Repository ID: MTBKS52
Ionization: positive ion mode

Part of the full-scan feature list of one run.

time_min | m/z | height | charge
16.67 | 506.452 | 1.6e1 | -
16.67 | 424.368 | 1.4e1 | -
16.67 | 504.445 | 1.4e1 | -
16.67 | 250.178 | 1.4e1 | -
16.68 | 591.555 | 3.9e1 | -
16.68 | 529.407 | 3.4e1 | -
16.68 | 668.600 | 2.9e1 | -
16.68 | 523.492 | 2.6e1 | -
16.68 | 640.558 | 1.7e1 | -
16.68 | 777.516 | 8.1e0 | -
16.68 | 540.543 | 3.8e1 | -
16.68 | 401.284 | 3.7e1 | -
16.68 | 647.621 | 3.5e1 | -
16.69 | 645.595 | 3.2e1 | -
16.69 | 445.318 | 2.8e1 | -
16.69 | 569.569 | 2.7e1 | -
16.69 | 611.629 | 1.9e1 | -
16.69 | 449.382 | 9.1e0 | -
16.70 | 632.605 | 4.9e1 | -
16.70 | 261.146 | 3.9e1 | -
16.70 | 385.289 | 2.6e1 | -
16.70 | 464.404 | 1.6e1 | -
16.70 | 527.527 | 1.5e1 | -
16.71 | 553.543 | 3.4e1 | -
16.71 | 555.434 | 1.3e1 | -
16.71 | 331.201 | 1.3e1 | -
16.72 | 783.565 | 5.6e1 | -
16.72 | 602.556 | 3.6e1 | -
16.72 | 112.087 | 2.3e1 | -
16.72 | 640.547 | 2.0e1 | -
16.73 | 611.179 | 4.4e1 | -
16.73 | 562.518 | 4.2e1 | -
16.73 | 217.106 | 2.6e1 | -
16.73 | 512.522 | 2.6e1 | -
16.73 | 273.167 | 2.3e1 | -
16.73 | 756.684 | 2.2e1 | -
16.73 | 136.020 | 1.5e1 | -
16.73 | 610.183 | 5.7e1 | -
16.73 | 619.585 | 4.4e1 | -
16.73 | 612.174 | 3.9e1 | -
16.73 | 615.552 | 3.6e1 | -
16.73 | 691.683 | 1.7e1 | -
16.74 | 662.641 | 5.0e1 | -
16.74 | 548.513 | 4.4e1 | -
16.74 | 644.591 | 4.1e1 | -
16.74 | 589.547 | 3.6e1 | -
16.74 | 624.200 | 2.6e1 | -
16.75 | 621.604 | 4.8e1 | -
16.75 | 182.187 | 4.8e1 | -
16.75 | 704.692 | 3.5e1 | -
16.75 | 539.527 | 2.6e1 | -
16.75 | 497.463 | 1.5e1 | -
16.75 | 492.447 | 1.3e1 | -
16.76 | 568.575 | 5.3e1 | -
16.76 | 649.616 | 3.4e1 | -
16.76 | 473.347 | 2.5e1 | -
16.76 | 525.508 | 2.4e1 | -
16.76 | 529.417 | 2.0e1 | -
16.77 | 574.520 | 4.7e1 | -
16.77 | 146.984 | 3.5e1 | -
16.77 | 560.499 | 3.4e1 | -
16.77 | 339.341 | 1.6e1 | -
16.77 | 273.160 | 1.6e1 | -
16.77 | 489.317 | 1.5e1 | -
16.78 | 604.575 | 5.5e1 | -
16.78 | 577.541 | 4.3e1 | -
16.78 | 392.292 | 3.9e1 | -
16.78 | 661.630 | 3.3e1 | -
16.78 | 508.475 | 2.8e1 | -
16.78 | 663.472 | 1.7e1 | -
16.79 | 602.547 | 4.8e1 | -
16.79 | 666.659 | 4.0e1 | -
16.79 | 313.229 | 3.1e1 | -
16.79 | 385.285 | 3.0e1 | -
16.79 | 509.467 | 2.0e1 | -
16.79 | 528.388 | 1.0e1 | -
16.79 | 603.542 | 4.6e1 | -
16.79 | 522.491 | 3.6e1 | -
16.79 | 561.501 | 3.5e1 | -
16.79 | 406.332 | 3.4e1 | -
16.79 | 533.465 | 2.6e1 | -
16.79 | 701.648 | 2.5e1 | -
16.79 | 663.669 | 2.5e1 | -
16.79 | 760.735 | 1.3e1 | -
16.79 | 440.347 | 1.3e1 | -
16.80 | 616.561 | 5.0e1 | -
16.80 | 641.567 | 3.3e1 | -
16.80 | 655.573 | 3.1e1 | -
16.80 | 542.552 | 2.1e1 | -
16.81 | 591.544 | 3.3e1 | -
16.81 | 445.318 | 3.0e1 | -
16.81 | 627.548 | 2.7e1 | -
16.82 | 633.593 | 4.2e1 | -
16.82 | 628.570 | 3.9e1 | -
16.82 | 103.959 | 2.3e1 | -
16.83 | 496.475 | 3.2e1 | -
16.83 | 556.555 | 2.1e1 | -
16.83 | 331.206 | 1.7e1 | -
16.84 | 581.569 | 5.0e1 | -
16.84 | 609.588 | 5.0e1 | -
16.84 | 595.583 | 4.6e1 | -
16.84 | 587.514 | 3.1e1 | -
16.84 | 424.357 | 2.1e1 | -
16.84 | 112.083 | 1.9e1 | -
16.84 | 440.353 | 1.5e1 | -
16.84 | 648.632 | 5.5e1 | -
16.84 | 613.527 | 3.6e1 | -
16.84 | 629.569 | 3.4e1 | -
16.84 | 687.646 | 2.9e1 | -
16.84 | 523.482 | 2.3e1 | -
16.84 | 438.374 | 2.0e1 | -
16.85 | 630.576 | 5.5e1 | -
16.85 | 568.567 | 4.9e1 | -
16.85 | 690.663 | 4.2e1 | -
16.85 | 533.472 | 3.0e1 | -
16.85 | 495.455 | 1.9e1 | -
16.86 | 550.526 | 5.7e1 | -
16.86 | 630.586 | 4.8e1 | -
16.86 | 445.307 | 3.7e1 | -
16.86 | 656.588 | 3.3e1 | -
16.86 | 702.673 | 2.9e1 | -
16.86 | 511.489 | 1.9e1 | -
16.87 | 566.561 | 5.5e1 | -
16.87 | 674.653 | 4.5e1 | -
16.87 | 406.326 | 4.4e1 | -
16.87 | 546.486 | 3.0e1 | -
16.87 | 571.484 | 2.6e1 | -
16.87 | 103.956 | 2.0e1 | -
16.87 | 770.701 | 1.0e1 | -
16.88 | 588.529 | 5.2e1 | -
16.88 | 672.619 | 4.2e1 | -
16.88 | 605.397 | 2.1e1 | -
16.88 | 102.089 | 1.7e1 | -
16.89 | 554.557 | 5.3e1 | -
16.89 | 576.539 | 5.0e1 | -
16.89 | 553.541 | 3.1e1 | -
16.89 | 586.522 | 2.9e1 | -
16.89 | 569.576 | 2.6e1 | -
16.89 | 577.373 | 1.7e1 | -
16.89 | 485.368 | 1.5e1 | -
16.90 | 579.553 | 5.2e1 | -
16.90 | 399.311 | 2.8e1 | -
16.90 | 609.597 | 5.6e1 | -
16.90 | 146.979 | 4.2e1 | -
16.90 | 560.515 | 3.9e1 | -
16.90 | 526.522 | 3.5e1 | -
16.90 | 673.628 | 2.6e1 | -
16.91 | 633.597 | 5.1e1 | -
16.91 | 524.507 | 4.5e1 | 1
16.91 | 617.568 | 4.3e1 | -
16.91 | 661.615 | 3.7e1 | -
16.91 | 508.467 | 3.0e1 | -
16.91 | 443.332 | 2.9e1 | -
16.91 | 217.101 | 2.5e1 | -
16.91 | 124.084 | 1.4e1 | -
16.92 | 629.558 | 2.8e1 | -
16.92 | 436.345 | 2.3e1 | -
16.92 | 452.392 | 1.6e1 | -
16.93 | 540.544 | 4.1e1 | -
16.93 | 406.332 | 4.0e1 | -
16.93 | 102.130 | 2.5e1 | -
16.93 | 600.547 | 2.5e1 | -
16.93 | 705.509 | 2.4e1 | -
16.93 | 481.438 | 1.4e1 | -
16.93 | 514.527 | 1.3e1 | -
16.94 | 692.681 | 4.5e1 | -
16.94 | 666.670 | 4.1e1 | -
16.94 | 535.484 | 3.6e1 | -
16.94 | 684.614 | 3.5e1 | -
16.94 | 683.628 | 3.0e1 | -
16.94 | 546.492 | 2.9e1 | -
16.95 | 614.539 | 5.1e1 | -
16.95 | 182.191 | 4.8e1 | -
16.95 | 581.569 | 4.1e1 | -
16.95 | 273.167 | 3.0e1 | -
16.95 | 538.156 | 2.6e1 | -
16.95 | 545.471 | 2.2e1 | -
16.95 | 541.128 | 1.3e1 | -
16.95 | 737.536 | 1.0e1 | -
16.95 | 357.264 | 4.4e1 | -
16.95 | 522.495 | 3.8e1 | -
16.95 | 401.292 | 3.5e1 | -
16.95 | 577.531 | 3.4e1 | -
16.95 | 484.389 | 2.1e1 | -
16.96 | 645.590 | 3.7e1 | -
16.96 | 313.233 | 3.0e1 | -
16.96 | 112.087 | 2.8e1 | -
16.96 | 129.990 | 2.2e1 | -
16.96 | 489.323 | 1.9e1 | -
16.96 | 492.445 | 1.7e1 | -
16.97 | 619.589 | 5.4e1 | -
16.97 | 654.577 | 2.6e1 | -
16.97 | 494.453 | 2.3e1 | -
16.97 | 738.690 | 2.0e1 | -
16.97 | 124.086 | 1.5e1 | -
16.98 | 591.559 | 5.5e1 | -
16.98 | 561.499 | 3.4e1 | -
16.98 | 512.513 | 3.2e1 | -
16.99 | 647.620 | 4.5e1 | -
16.99 | 652.652 | 4.2e1 | -
16.99 | 631.575 | 4.0e1 | -
16.99 | 549.498 | 2.9e1 | -
16.99 | 533.475 | 2.8e1 | -
16.99 | 523.487 | 2.3e1 | -
17.00 | 629.562 | 4.3e1 | -
17.00 | 637.629 | 3.5e1 | -
17.00 | 265.966 | 1.4e1 | -
17.01 | 550.530 | 5.1e1 | -
17.01 | 621.600 | 4.7e1 | -
17.01 | 102.087 | 2.1e1 | -
17.01 | 600.534 | 3.4e1 | -
17.01 | 532.462 | 3.3e1 | -
17.01 | 559.497 | 2.9e1 | -
17.01 | 750.499 | 2.7e1 | -
17.01 | 392.298 | 1.9e1 | -
17.01 | 665.421 | 1.6e1 | -
17.02 | 704.694 | 4.5e1 | -
17.02 | 672.613 | 4.5e1 | -
17.02 | 401.282 | 3.8e1 | -
17.02 | 445.315 | 3.8e1 | -
17.02 | 355.283 | 2.5e1 | -
17.02 | 495.467 | 2.0e1 | -
17.03 | 658.613 | 5.1e1 | -
17.03 | 601.530 | 5.0e1 | -
17.03 | 751.516 | 3.1e1 | -
17.03 | 626.532 | 2.8e1 | -
17.03 | 671.595 | 2.8e1 | -
17.04 | 602.550 | 5.3e1 | -
17.04 | 565.535 | 4.1e1 | -
17.04 | 697.657 | 4.0e1 | -
17.04 | 670.597 | 3.4e1 | -
17.04 | 487.350 | 3.3e1 | -
17.04 | 687.652 | 2.5e1 | -
17.04 | 149.022 | 1.5e1 | -
17.05 | 360.318 | 5.3e1 | -
17.05 | 583.589 | 3.8e1 | -
17.05 | 443.323 | 3.3e1 | -
17.05 | 331.209 | 1.6e1 | -
17.06 | 674.639 | 5.5e1 | -
17.06 | 548.502 | 5.2e1 | -
17.06 | 954.606 | 4.9e1 | 1
17.06 | 407.324 | 3.6e1 | -
17.06 | 414.277 | 1.8e1 | -
17.06 | 335.274 | 1.6e1 | -
17.06 | 384.332 | 1.5e1 | -
17.06 | 630.578 | 5.6e1 | -
17.06 | 574.520 | 5.4e1 | -
17.06 | 595.584 | 5.2e1 | -
17.06 | 522.486 | 4.2e1 | -
17.06 | 722.649 | 4.1e1 | -
17.06 | 385.299 | 3.4e1 | -
17.06 | 506.459 | 2.8e1 | -
17.06 | 484.381 | 2.6e1 | -
17.06 | 486.489 | 1.2e1 | -
17.07 | 635.614 | 5.5e1 | -
17.07 | 686.646 | 4.3e1 | -
17.07 | 487.359 | 3.1e1 | -
17.07 | 273.169 | 2.6e1 | -
17.07 | 394.344 | 2.4e1 | -
17.07 | 498.490 | 2.3e1 | -
17.07 | 934.526 | 1.9e1 | -
17.07 | 693.566 | 1.8e1 | -
17.07 | 768.685 | 1.6e1 | -
17.08 | 642.587 | 4.9e1 | -
17.08 | 567.555 | 4.5e1 | -
17.08 | 551.536 | 4.3e1 | -
17.08 | 526.514 | 3.7e1 | 1
17.08 | 537.508 | 3.6e1 | -
17.08 | 559.478 | 3.1e1 | -
17.08 | 570.574 | 2.5e1 | -
17.08 | 129.990 | 2.2e1 | -
17.09 | 399.301 | 3.4e1 | -
17.09 | 665.663 | 3.3e1 | -
17.09 | 742.686 | 2.7e1 | -
17.09 | 516.464 | 1.0e1 | -
17.10 | 553.542 | 3.8e1 | -
17.10 | 586.506 | 3.5e1 | -
17.10 | 933.515 | 2.7e1 | -
17.10 | 509.482 | 2.4e1 | -
17.10 | 475.382 | 1.6e1 | -
17.11 | 706.679 | 5.7e1 | -
17.11 | 603.546 | 5.3e1 | -
17.11 | 391.284 | 3.8e1 | -
17.11 | 102.128 | 3.5e1 | -
17.11 | 265.963 | 2.6e1 | -
17.12 | 561.500 | 4.9e1 | -
17.12 | 520.479 | 3.8e1 | -
17.12 | 683.609 | 2.6e1 | -
17.12 | 542.550 | 2.4e1 | -
17.12 | 489.333 | 2.3e1 | -
17.12 | 514.515 | 2.0e1 | -
17.12 | 499.385 | 1.6e1 | -
17.12 | 512.404 | 1.4e1 | -
17.12 | 535.490 | 4.3e1 | -
17.12 | 710.636 | 3.7e1 | -
17.12 | 429.318 | 2.9e1 | -
17.12 | 410.343 | 2.1e1 | -
17.12 | 719.739 | 1.5e1 | -
17.13 | 536.507 | 5.6e1 | -
17.13 | 657.589 | 4.5e1 | -
17.13 | 546.487 | 3.8e1 | -
17.13 | 520.473 | 3.5e1 | -
17.13 | 217.104 | 2.8e1 | -
17.13 | 511.484 | 2.5e1 | -
17.13 | 556.451 | 2.1e1 | -
17.13 | 371.265 | 2.0e1 | -
17.13 | 661.472 | 1.5e1 | -
17.13 | 815.648 | 1.1e1 | -
17.14 | 690.678 | 5.4e1 | -
17.14 | 671.604 | 4.9e1 | -
17.14 | 443.332 | 3.8e1 | -
17.14 | 327.251 | 1.4e1 | -
17.15 | 559.488 | 3.5e1 | -
17.15 | 313.233 | 3.0e1 | -
17.15 | 470.459 | 1.4e1 | -
17.16 | 595.581 | 5.6e1 | -
17.16 | 652.648 | 5.5e1 | -
17.16 | 560.505 | 5.0e1 | -
17.16 | 569.585 | 2.6e1 | -
17.16 | 611.508 | 2.5e1 | -
17.16 | 689.529 | 2.2e1 | -
17.16 | 111.020 | 1.3e1 | -
17.17 | 659.618 | 5.3e1 | -
17.17 | 549.506 | 5.1e1 | -
17.17 | 512.516 | 4.5e1 | -
17.17 | 575.520 | 4.4e1 | -
17.17 | 587.519 | 4.1e1 | -
17.17 | 598.611 | 3.7e1 | -
17.17 | 558.489 | 3.6e1 | -
17.17 | 700.638 | 5.1e1 | -
17.17 | 615.549 | 4.9e1 | -
17.17 | 385.293 | 4.2e1 | -
17.17 | 547.489 | 3.7e1 | -
17.17 | 507.465 | 2.9e1 | -
17.17 | 528.417 | 2.8e1 | -
17.17 | 498.497 | 2.4e1 | -
17.17 | 500.525 | 1.7e1 | -
17.18 | 524.505 | 5.3e1 | -
17.18 | 649.629 | 5.1e1 | -
17.18 | 698.650 | 4.8e1 | -
17.18 | 551.523 | 4.6e1 | -
17.18 | 669.602 | 3.8e1 | -
17.18 | 366.317 | 2.0e1 | -
17.18 | 754.692 | 1.8e1 | -
17.18 | 514.528 | 1.7e1 | -
17.19 | 510.493 | 4.7e1 | -
17.19 | 686.635 | 4.6e1 | -
17.19 | 573.498 | 4.3e1 | -
17.19 | 715.660 | 3.8e1 | -
17.19 | 494.458 | 2.5e1 | -
17.19 | 355.281 | 2.3e1 | -
17.19 | 711.639 | 1.8e1 | -
17.20 | 673.626 | 5.2e1 | -
17.20 | 146.980 | 3.7e1 | -
17.20 | 521.466 | 3.6e1 | -
17.20 | 625.637 | 3.5e1 | -
17.20 | 639.529 | 3.0e1 | -
17.20 | 533.467 | 3.0e1 | -
17.20 | 733.685 | 2.7e1 | -
17.20 | 304.967 | 1.5e1 | -
17.20 | 400.318 | 1.3e1 | -
17.20 | 124.086 | 1.1e1 | -
17.21 | 540.543 | 5.2e1 | -
17.21 | 698.632 | 4.6e1 | -
17.21 | 508.474 | 3.4e1 | -
17.21 | 438.382 | 2.3e1 | -
17.22 | 570.453 | 4.3e1 | -
17.22 | 537.505 | 4.3e1 | -
17.22 | 584.588 | 3.6e1 | -
17.22 | 429.313 | 3.5e1 | -
17.22 | 547.481 | 3.5e1 | -
17.22 | 507.453 | 3.0e1 | -
17.22 | 368.386 | 2.4e1 | -
17.22 | 415.294 | 2.4e1 | -
17.22 | 380.336 | 2.0e1 | -
17.22 | 504.438 | 2.0e1 | -
17.23 | 512.507 | 3.8e1 | -
17.23 | 406.321 | 3.1e1 | -
17.23 | 583.600 | 3.1e1 | -
17.23 | 529.431 | 2.8e1 | -
17.23 | 743.692 | 1.9e1 | -
17.23 | 601.524 | 5.1e1 | -
17.23 | 720.692 | 5.0e1 | -
17.23 | 357.257 | 4.6e1 | -
17.23 | 401.285 | 4.1e1 | -
17.23 | 537.495 | 3.9e1 | -
17.23 | 514.516 | 2.5e1 | -
17.23 | 158.963 | 1.5e1 | -
17.24 | 524.515 | 5.1e1 | -
17.24 | 399.302 | 5.0e1 | -
17.24 | 510.483 | 4.7e1 | -
17.24 | 553.530 | 4.0e1 | -
17.24 | 313.241 | 3.1e1 | -
17.24 | 746.717 | 3.1e1 | -
17.24 | 273.164 | 2.8e1 | -
17.24 | 545.475 | 2.7e1 | -
17.24 | 493.442 | 2.7e1 | -
17.25 | 691.662 | 3.3e1 | -
17.25 | 421.331 | 2.7e1 | -
17.25 | 355.274 | 2.3e1 | -
